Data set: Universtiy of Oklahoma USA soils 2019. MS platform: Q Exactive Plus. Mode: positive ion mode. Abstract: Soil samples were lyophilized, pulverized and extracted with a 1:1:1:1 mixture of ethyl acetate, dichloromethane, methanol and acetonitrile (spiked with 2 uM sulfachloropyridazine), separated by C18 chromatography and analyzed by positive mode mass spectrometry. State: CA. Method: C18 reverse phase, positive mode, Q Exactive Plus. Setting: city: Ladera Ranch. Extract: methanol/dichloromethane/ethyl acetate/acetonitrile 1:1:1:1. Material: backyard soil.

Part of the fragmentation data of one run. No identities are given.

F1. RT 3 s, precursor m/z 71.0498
53.0394 16
54.9048 3
60.3229 3
66.7732 3
71.0498 100

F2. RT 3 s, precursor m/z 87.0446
59.0499 6
69.0341 18
69.0705 45
75.9960 3
87.0445 100

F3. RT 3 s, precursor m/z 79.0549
53.0393 33
63.9985 14
77.0391 12
79.0548 100

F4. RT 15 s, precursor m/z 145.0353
56.9655 1
59.9411 2
60.9871 4
62.9297 6
78.9975 7
84.9601 8
97.0079 10
99.0034 1
103.9556 2
104.0087 3
116.9973 2
121.9661 13
122.0192 100
135.0076 1
140.0296 2
145.0349 3

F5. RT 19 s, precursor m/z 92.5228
56.9654 3
58.9616 1
59.9616 3
60.9583 100
72.0095 1
81.0148 14
90.0013 1
90.0198 6

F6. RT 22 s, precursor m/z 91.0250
56.9655 100
70.0132 4
77.0133 1
79.0184 14
88.0236 8

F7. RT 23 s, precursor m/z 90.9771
56.9655 100
70.0131 5
79.0184 14
88.0236 6

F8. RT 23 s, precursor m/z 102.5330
56.9655 100
68.0123 2
70.0131 12
79.0184 41
84.9602 1
88.0235 21
97.0079 2

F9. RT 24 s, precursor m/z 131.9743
60.9871 4
69.0705 1
78.9975 6
80.9930 5
86.0968 20
97.0079 13
99.0036 57
104.0087 3
122.0193 100
126.9983 2

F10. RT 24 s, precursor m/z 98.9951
55.9350 1
56.9655 48
57.9355 3
60.0451 12
71.0497 5
71.0608 1
72.0450 1
72.9377 15
74.9756 2
77.9992 15
79.0182 3
79.0547 4
81.0452 3
81.0704 4
82.0655 1
87.0044 100
88.0046 34
88.0234 6
90.9481 9
96.0096 11
97.0098 16
97.0288 3

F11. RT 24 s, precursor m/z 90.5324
56.9655 100
60.0451 2
70.0131 3
72.0813 2
79.0183 16
88.0235 7

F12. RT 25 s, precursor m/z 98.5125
56.9655 100
70.0657 1
72.9376 6
77.9992 8
79.0546 1
87.0044 47
90.9481 4
96.0096 6

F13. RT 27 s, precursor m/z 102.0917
56.9655 100
61.0080 1
70.0131 13
79.0184 49
88.0235 22
97.0081 2
97.0287 1
102.0917 1

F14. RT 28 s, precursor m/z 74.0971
56.0502 51
57.0342 17
57.0705 1
59.0374 1
71.0296 6
71.5301 1
74.0970 100

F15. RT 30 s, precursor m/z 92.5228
56.9655 4
59.9616 1
60.9583 100
72.0097 4
78.9687 1
81.0147 14
84.9601 1
90.0200 6

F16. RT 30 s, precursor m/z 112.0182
56.0502 2
56.9655 16
59.9309 1
68.0081 4
70.0656 1
70.9423 18
77.0133 14
79.9971 3
84.0449 3
84.0812 3
86.0184 6
88.0047 7
88.0239 1
88.9529 7
89.0024 100
97.0100 4
98.0076 54
106.9628 1
107.0127 4

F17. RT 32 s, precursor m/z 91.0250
56.9655 100
70.0132 5
79.0184 13
88.0234 6

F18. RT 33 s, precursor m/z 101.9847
56.9655 100
61.0079 1
70.0132 14
79.0184 47
88.0236 23
97.0078 1

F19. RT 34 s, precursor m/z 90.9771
56.9655 100
62.0323 2
63.0333 18
70.0130 2
77.0131 1
79.0184 13
88.0234 5

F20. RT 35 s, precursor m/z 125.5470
56.9655 14
71.9525 2
79.0184 2
84.9601 100
97.9917 4
98.9757 46
102.9705 10
116.9860 25
120.9811 1

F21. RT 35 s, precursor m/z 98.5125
56.9655 100
70.0658 2
71.9525 3
72.9376 5
77.9993 4
79.0548 1
87.0045 35
90.9481 3
96.0097 3

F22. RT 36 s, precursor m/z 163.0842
56.9655 100
78.9976 1
80.9457 5
84.9601 20
97.0078 5
98.9757 9
98.9865 2
102.9703 4
103.0071 1
105.0339 3
106.9922 1
116.9663 5
116.9860 9
116.9975 3
120.9799 3
121.0177 2
122.0196 3
125.0028 2
134.9967 7
135.0080 3
136.0732 19
138.0343 2
138.9897 2
139.9821 8
140.0298 33
163.0844 31

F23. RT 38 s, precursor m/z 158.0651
56.9655 13
60.0451 2
61.0291 4
71.9524 1
84.9602 2
97.0080 2
98.9757 100
106.9922 2
112.0465 2
116.9860 94
125.0025 3
134.9965 59
140.0018 4
153.0069 4

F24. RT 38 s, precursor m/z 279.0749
57.0705 2
80.9485 2
84.9601 100
98.9757 2
102.9696 22
116.9867 1
120.9792 19
138.9894 11
149.0239 13
173.0123 6
186.9360 2
191.0228 40
208.9549 15
209.0316 13
219.0579 2
226.9647 2
228.1254 1
255.9104 2
273.9221 2

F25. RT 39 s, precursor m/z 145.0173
56.9655 66
60.9872 4
62.9298 1
78.9975 6
84.9601 12
97.0080 13
98.9756 2
99.0037 1
102.9704 2
104.0088 3
116.9858 2
116.9976 2
121.0175 1
121.9662 4
122.0193 100
134.9967 2
135.0080 3
140.0297 1

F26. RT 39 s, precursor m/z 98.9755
55.0549 1
55.9350 1
56.9655 100
57.9354 1
60.0451 2
71.0497 4
71.0609 1
71.9524 14
72.9377 12
77.9993 9
79.0548 4
81.0452 3
81.0704 4
82.0656 1
87.0045 68
88.0046 24
90.9480 8
96.0096 6
97.0100 9
98.9757 45

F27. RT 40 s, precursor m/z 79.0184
56.9655 100
58.5053 2
61.0291 40
63.9983 8
67.5104 16
70.0127 1
71.1604 2
76.5156 7
79.0181 4
79.0221 12

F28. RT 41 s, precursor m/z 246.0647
56.9656 10
70.9749 5
84.9603 4
86.9931 3
87.9941 10
98.9756 100
105.0036 10
106.0044 11
116.9860 95
134.9965 49
140.0017 4
148.0150 7
158.0124 10
174.9848 17
175.0452 3
175.9833 16
176.0229 17
176.0469 10
183.9910 4
187.0274 12
194.0574 3
198.9854 6
199.9860 15
204.0162 3
205.0381 48
217.9954 4
223.0488 3
228.0174 13

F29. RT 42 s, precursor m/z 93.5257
56.9654 2
60.9584 2
62.0244 8
71.0297 100
80.0348 25
82.0139 1
91.0546 1

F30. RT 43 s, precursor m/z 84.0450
56.0502 23
60.9584 2
72.0285 3
84.0448 100

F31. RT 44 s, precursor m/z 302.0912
56.9655 2
84.9602 100
98.9757 1
102.0742 1
102.9705 13
120.9808 3
173.0118 6
186.9350 1
190.9536 1
191.0227 46
204.9453 1
209.0329 7
213.9225 2
219.0053 1
250.7901 1
250.9029 1
255.9334 2
263.9059 1
278.8978 6
296.9106 2

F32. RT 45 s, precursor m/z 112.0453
56.0503 2
56.9655 19
59.9309 1
61.0403 2
67.0546 2
68.0077 2
70.9424 22
77.0133 7
79.9970 2
82.8716 1
84.0448 1
84.0563 1
84.0813 7
86.0187 2
88.0046 6
88.9528 9
89.0023 100
94.0656 2
95.0240 2
95.9961 1
97.0098 2
98.0076 57
98.9754 5
107.0129 5

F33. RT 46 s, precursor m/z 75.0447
52.4255 3
56.9655 21
57.0454 7
57.0537 5
58.0295 23
68.8440 3
75.0446 100

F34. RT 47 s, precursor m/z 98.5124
56.9655 100
70.0657 2
71.9525 3
72.9376 4
77.9992 4
87.0044 35
90.9478 3
96.0097 4

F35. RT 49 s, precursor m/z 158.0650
56.9655 12
60.0450 1
61.0290 2
71.9524 2
84.9603 2
97.0079 2
98.9756 100
106.9922 2
116.9860 92
125.0024 3
134.9964 54
140.0017 4
153.0069 4

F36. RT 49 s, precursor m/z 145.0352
56.9655 52
60.9871 3
62.9298 2
78.9976 6
84.9601 12
97.0079 14
98.9759 2
99.0038 2
102.9707 2
104.0087 3
116.9858 2
116.9973 2
121.9663 4
122.0193 100
134.9963 1
135.0076 3
145.0353 4

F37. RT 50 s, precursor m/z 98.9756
53.0394 1
56.9655 100
57.9356 1
60.0451 2
70.9701 2
71.0498 2
71.9525 10
72.9376 9
74.9758 1
77.9994 10
79.0548 1
81.0453 3
81.0705 3
87.0044 61
88.0046 22
90.9480 7
96.0097 11
97.0097 9
98.9757 37

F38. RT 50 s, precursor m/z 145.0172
56.9655 47
60.9872 3
62.9298 2
78.9975 5
80.9933 1
84.9601 11
97.0080 12
98.9757 2
98.9870 1
99.0038 1
102.9705 2
104.0088 3
116.9862 2
116.9974 2
121.9663 3
122.0193 100
134.9962 2
135.0077 1

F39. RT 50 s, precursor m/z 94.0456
62.0244 6
71.0296 100
80.0349 19
82.0141 2

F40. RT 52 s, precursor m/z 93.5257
56.9655 3
60.9583 1
62.0244 7
70.9758 1
71.0296 100
80.0348 20
82.0143 1

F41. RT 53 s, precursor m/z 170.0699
56.9655 14
61.0291 9
84.9601 37
87.9561 3
89.0600 2
92.0498 3
93.0577 5
98.0128 1
98.9756 100
99.9791 3
102.9705 7
112.0281 3
116.9860 81
117.9893 2
119.0191 8
120.9807 2
126.0435 4
128.9510 6
134.9964 44
135.0492 2
135.9997 2
140.0017 7
143.9964 1
146.9614 2
153.0070 3
158.0124 9
158.9963 2
163.0279 3

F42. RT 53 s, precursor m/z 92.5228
56.9656 3
59.9619 2
60.9584 100
61.0291 3
63.0333 21
64.0366 19
69.9931 9
69.9972 7
71.0275 2
72.0095 2
81.0148 15
90.0199 4

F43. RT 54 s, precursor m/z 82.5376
55.0549 1
56.0502 5
56.9655 22
58.9615 4
62.0244 8
71.0296 100
80.0348 21

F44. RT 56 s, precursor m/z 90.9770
56.9655 100
61.0291 3
62.0325 4
63.0333 40
70.0132 3
79.0184 15
88.0236 7

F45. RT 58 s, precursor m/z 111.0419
56.9655 25
59.0728 2
60.0451 4
68.0080 4
70.9835 4
70.9867 4
74.9766 2
77.0132 6
78.9995 2
79.0183 3
88.0047 100
97.0099 61
97.8830 3

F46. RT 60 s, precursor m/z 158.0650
56.9654 11
71.9523 2
78.9975 2
84.9601 2
97.0079 5
98.9756 97
106.9921 5
116.9859 100
125.0024 7
134.9963 72
140.0016 4
153.0068 6

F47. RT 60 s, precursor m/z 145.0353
56.9655 31
60.9871 3
78.9975 6
80.9934 1
84.9601 13
97.0079 14
99.0036 1
102.9706 2
104.0088 4
116.9973 2
121.9662 3
122.0193 100
135.0077 2
140.0297 1
145.0351 3

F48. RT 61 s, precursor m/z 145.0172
56.9655 29
60.9871 3
78.9975 7
84.9601 12
97.0079 12
98.9757 1
98.9867 1
99.0034 2
102.9704 2
104.0089 4
116.9858 1
116.9972 2
121.9661 2
122.0193 100
135.0077 2

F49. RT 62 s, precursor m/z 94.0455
62.0244 8
64.9552 1
71.0296 100
80.0348 20
82.0142 2

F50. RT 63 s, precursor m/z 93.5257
60.9584 2
62.0245 6
71.0297 100
80.0349 22
82.0142 2

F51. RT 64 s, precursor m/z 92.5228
56.9655 2
59.9615 3
60.9584 100
63.0333 11
64.0367 8
72.0095 5
81.0148 17
90.0200 11
